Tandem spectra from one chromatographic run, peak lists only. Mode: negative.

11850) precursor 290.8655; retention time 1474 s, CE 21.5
+++ [25-100%]: m/z 258.875
++ [5-25%]: m/z 71.007, 71.011, 112.984, 164.888, 264.082, 265.168

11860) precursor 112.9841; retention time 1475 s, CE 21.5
+++ [25-100%]: m/z 68.994
++ [5-25%]: m/z 112.984

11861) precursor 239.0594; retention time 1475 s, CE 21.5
+++ [25-100%]: m/z 195.139, 223.028
++ [5-25%]: m/z 206.942
+ [0-5%]: m/z 80.924

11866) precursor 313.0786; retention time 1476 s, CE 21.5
+++ [25-100%]: m/z 91.021
++ [5-25%]: m/z 75.007, 163.839
+ [0-5%]: m/z 103.071, 192.104, 214.199

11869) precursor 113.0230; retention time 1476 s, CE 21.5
+++ [25-100%]: m/z 68.994

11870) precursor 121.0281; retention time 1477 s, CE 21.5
+++ [25-100%]: m/z 121.028
++ [5-25%]: m/z 70.851, 70.855
+ [0-5%]: m/z 50.289, 64.548, 66.450, 71.189, 81.923

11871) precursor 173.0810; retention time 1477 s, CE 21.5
+++ [25-100%]: m/z 111.080, 173.081
++ [5-25%]: m/z 59.012, 67.931, 102.896, 129.878
+ [0-5%]: m/z 129.003, 155.070

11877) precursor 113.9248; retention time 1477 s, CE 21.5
+++ [25-100%]: m/z 68.994, 69.998, 113.925
++ [5-25%]: m/z 70.915, 97.930
+ [0-5%]: m/z 59.049

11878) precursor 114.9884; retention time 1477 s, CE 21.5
+++ [25-100%]: m/z 68.994, 99.924
++ [5-25%]: m/z 97.930

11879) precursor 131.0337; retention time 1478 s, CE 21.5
+++ [25-100%]: m/z 87.044, 99.925, 113.925, 131.033
++ [5-25%]: m/z 53.978, 80.991, 89.056, 105.985

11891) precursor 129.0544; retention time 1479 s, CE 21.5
+++ [25-100%]: m/z 57.033, 62.940, 101.023, 129.054

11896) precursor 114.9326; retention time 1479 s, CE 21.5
+++ [25-100%]: m/z 68.994, 99.924, 114.933
++ [5-25%]: m/z 97.930

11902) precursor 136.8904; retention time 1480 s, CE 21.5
+++ [25-100%]: m/z 136.890
++ [5-25%]: m/z 93.033, 93.044

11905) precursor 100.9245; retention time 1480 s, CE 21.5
+++ [25-100%]: m/z 99.924, 100.925, 100.932
++ [5-25%]: m/z 100.944

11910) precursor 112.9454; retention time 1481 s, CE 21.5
+++ [25-100%]: m/z 68.994

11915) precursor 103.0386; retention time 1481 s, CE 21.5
+++ [25-100%]: m/z 57.033, 59.049, 103.039

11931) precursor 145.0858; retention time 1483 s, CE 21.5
+++ [25-100%]: m/z 100.932, 115.919
++ [5-25%]: m/z 83.049, 116.919
+ [0-5%]: m/z 99.924, 101.059, 101.932, 116.927, 145.086

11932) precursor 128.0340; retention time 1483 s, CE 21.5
+++ [25-100%]: m/z 71.215, 71.221, 71.225, 128.034
++ [5-25%]: m/z 57.077, 80.134, 117.552

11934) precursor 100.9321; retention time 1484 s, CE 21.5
+++ [25-100%]: m/z 100.932
+ [0-5%]: m/z 89.890

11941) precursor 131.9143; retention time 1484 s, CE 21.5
+++ [25-100%]: m/z 115.919
++ [5-25%]: m/z 99.924, 100.932
+ [0-5%]: m/z 60.047, 79.025

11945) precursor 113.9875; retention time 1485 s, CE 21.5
+++ [25-100%]: m/z 68.994, 69.998
++ [5-25%]: m/z 97.930, 113.987

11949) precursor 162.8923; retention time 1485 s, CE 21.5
+++ [25-100%]: m/z 162.892
++ [5-25%]: m/z 101.923, 118.991
+ [0-5%]: m/z 118.924, 138.178

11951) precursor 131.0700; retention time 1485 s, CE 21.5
+++ [25-100%]: m/z 85.064, 87.044, 99.924, 113.925, 131.070
++ [5-25%]: m/z 51.899, 55.997

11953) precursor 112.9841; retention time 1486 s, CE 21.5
+++ [25-100%]: m/z 68.994
++ [5-25%]: m/z 112.984

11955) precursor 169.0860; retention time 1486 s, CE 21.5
+++ [25-100%]: m/z 125.096, 169.086
++ [5-25%]: m/z 71.048
+ [0-5%]: m/z 103.037

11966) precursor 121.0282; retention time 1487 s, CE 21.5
+++ [25-100%]: m/z 121.028
++ [5-25%]: m/z 70.952
+ [0-5%]: m/z 70.955, 80.049

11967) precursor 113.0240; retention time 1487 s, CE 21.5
+++ [25-100%]: m/z 68.994

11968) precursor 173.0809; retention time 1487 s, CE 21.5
+++ [25-100%]: m/z 69.901, 111.080, 173.081
++ [5-25%]: m/z 59.012, 115.919, 129.878, 145.086
+ [0-5%]: m/z 78.097, 99.954, 168.847

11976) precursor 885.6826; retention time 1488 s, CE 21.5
+++ [25-100%]: m/z 170.844, 318.739, 384.826, 579.982

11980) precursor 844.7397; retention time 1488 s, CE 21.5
+++ [25-100%]: m/z 277.217
++ [5-25%]: m/z 82.081, 400.710, 448.168, 599.207, 679.599

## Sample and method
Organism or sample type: Solanum lycopersicum
Mass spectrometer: Thermo Q Exactive Plus Orbitrap
Study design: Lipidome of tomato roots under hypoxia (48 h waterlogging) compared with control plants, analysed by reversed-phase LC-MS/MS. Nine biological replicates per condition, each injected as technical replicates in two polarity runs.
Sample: treatment: hypoxia (48 h waterlogging); material: roots; extract: isopropanol/chloroform/methanol lipid extraction; method: C30 reversed phase, negative mode; strain: Moneymaker
Dataset: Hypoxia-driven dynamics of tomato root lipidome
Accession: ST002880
